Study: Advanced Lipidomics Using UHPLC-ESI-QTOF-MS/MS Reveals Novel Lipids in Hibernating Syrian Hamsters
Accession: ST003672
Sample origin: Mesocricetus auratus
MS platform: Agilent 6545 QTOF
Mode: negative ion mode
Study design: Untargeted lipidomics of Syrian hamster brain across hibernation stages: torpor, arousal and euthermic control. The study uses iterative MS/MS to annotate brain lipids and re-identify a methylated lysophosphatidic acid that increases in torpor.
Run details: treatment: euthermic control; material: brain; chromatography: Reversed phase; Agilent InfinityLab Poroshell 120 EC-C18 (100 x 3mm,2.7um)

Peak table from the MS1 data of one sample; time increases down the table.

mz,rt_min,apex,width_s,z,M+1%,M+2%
663.521,11.73,9.8e2,6,-,-,-
974.656,11.74,6.3e3,3,1,54,-
796.583,11.74,6.1e3,5,1,61,-
880.645,11.74,6.0e3,4,1,58,-
470.277,11.74,4.3e3,12,1,34,-
425.362,11.74,3.8e3,29,1,29,-
387.025,11.74,3.7e3,10,-,-,-
703.571,11.74,3.6e3,9,1,56,-
671.556,11.74,3.5e3,3,1,51,-
101.933,11.74,2.8e3,14,-,-,-
599.344,11.74,2.6e3,19,1,53,66
968.598,11.74,2.0e3,5,1,70,-
644.539,11.74,1.9e3,3,-,-,-
878.583,11.74,1.9e3,15,1,52,-
939.673,11.74,1.7e3,3,-,-,-
158.974,11.74,1.6e3,15,-,-,-
487.254,11.74,1.5e3,15,-,-,-
519.278,11.74,1.5e3,25,-,-,-
1057.659,11.74,1.4e3,2,-,-,-
501.270,11.74,1.4e3,15,-,-,-
483.302,11.74,1.2e3,12,-,-,-
840.569,11.74,1.1e3,3,-,-,-
440.381,11.74,1.1e3,6,-,-,-
456.280,11.74,1.0e3,6,-,-,-
793.560,11.75,8.7e3,3,-,-,-
311.294,11.75,6.8e3,20,-,-,-
886.594,11.75,5.6e3,5,1,43,-
694.597,11.75,3.3e3,3,1,48,-
723.577,11.75,3.0e3,33,-,-,-
871.576,11.75,2.7e3,3,1,52,-
441.261,11.75,2.6e3,12,-,-,-
766.574,11.75,2.3e3,6,1,55,-
519.348,11.75,2.2e3,19,-,-,-
670.554,11.75,1.5e3,3,-,-,-
383.351,11.75,1.2e3,22,-,-,-
665.534,11.75,1.0e3,5,-,-,-
429.013,11.75,9.6e2,2,-,-,-
213.185,11.75,9.6e2,4,-,-,-
634.577,11.76,3.7e3,3,1,63,-
697.572,11.76,2.4e3,3,1,46,-
916.565,11.76,2.1e3,3,1,59,-
899.604,11.76,1.6e3,3,-,-,-
423.296,11.76,1.0e3,6,-,-,-
411.382,11.76,1.0e3,8,-,-,-
828.653,11.77,4.5e3,3,-,-,-
678.602,11.77,2.1e3,4,1,48,-
1590.226,11.77,1.3e3,2,1,107,-
887.698,11.77,5.6e3,3,1,28,-
863.554,11.77,3.8e3,3,-,-,-
1106.586,11.77,3.8e3,3,1,61,-
936.674,11.77,3.6e3,4,1,53,-
836.534,11.77,3.4e3,3,1,50,-
833.630,11.77,2.7e3,4,-,-,-
1558.155,11.77,2.5e3,2,1,96,-
1580.138,11.77,2.0e3,2,1,77,-
568.298,11.77,1.8e3,3,-,-,-
808.589,11.77,1.7e3,3,1,80,-
1574.231,11.77,1.6e3,2,1,101,-
918.539,11.77,1.5e3,3,-,-,-
1188.589,11.77,1.4e3,2,1,56,-
958.564,11.77,1.4e3,2,-,-,-
628.319,11.77,1.4e3,2,-,-,-
732.304,11.77,1.4e3,3,-,-,-
768.633,11.77,1.3e3,3,-,-,-
1018.677,11.77,1.2e3,2,-,-,-
119.923,11.77,1.2e3,10,-,-,-
710.322,11.77,1.1e3,2,-,-,-
927.611,11.77,1.0e3,2,-,-,-
904.654,11.78,6.2e3,3,1,58,-
897.591,11.78,4.5e3,4,1,49,-
863.656,11.78,4.4e3,3,-,-,-
650.301,11.78,2.9e3,4,-,-,-
783.597,11.78,2.4e3,4,-,-,-
868.607,11.78,2.2e3,14,-,-,-
325.310,11.78,2.2e3,16,-,-,-
565.438,11.78,1.4e3,2,-,-,-
299.257,11.78,1.1e3,28,-,-,-
884.578,11.79,1.8e3,3,1,69,-
312.297,11.79,1.6e3,24,-,-,-
685.496,11.79,1.2e3,2,-,-,-
970.717,11.80,5.1e3,3,1,58,-
784.546,11.80,4.6e3,3,1,42,-
667.562,11.80,3.8e3,3,-,-,-
808.665,11.80,3.6e3,3,1,44,-
613.361,11.80,1.4e3,54,-,-,-
640.544,11.80,1.3e3,2,-,-,-
950.688,11.80,1.3e3,2,-,-,-
354.344,11.80,1.3e3,14,-,-,-
829.586,11.80,1.2e3,9,-,-,-
271.226,11.80,1.0e3,25,-,-,-
968.647,11.80,1.0e3,2,-,-,-
759.498,11.80,1.0e3,4,-,-,-
110.991,11.80,9.6e2,8,-,-,-
678.539,11.81,1.9e3,2,-,-,-
116.927,11.81,1.8e3,14,-,-,-
693.577,11.81,1.5e3,2,-,-,-
700.482,11.81,1.3e3,25,-,-,-
171.137,11.81,1.1e3,5,-,-,-
974.568,11.82,7.8e3,2,1,52,-
875.656,11.82,7.2e3,2,1,49,-
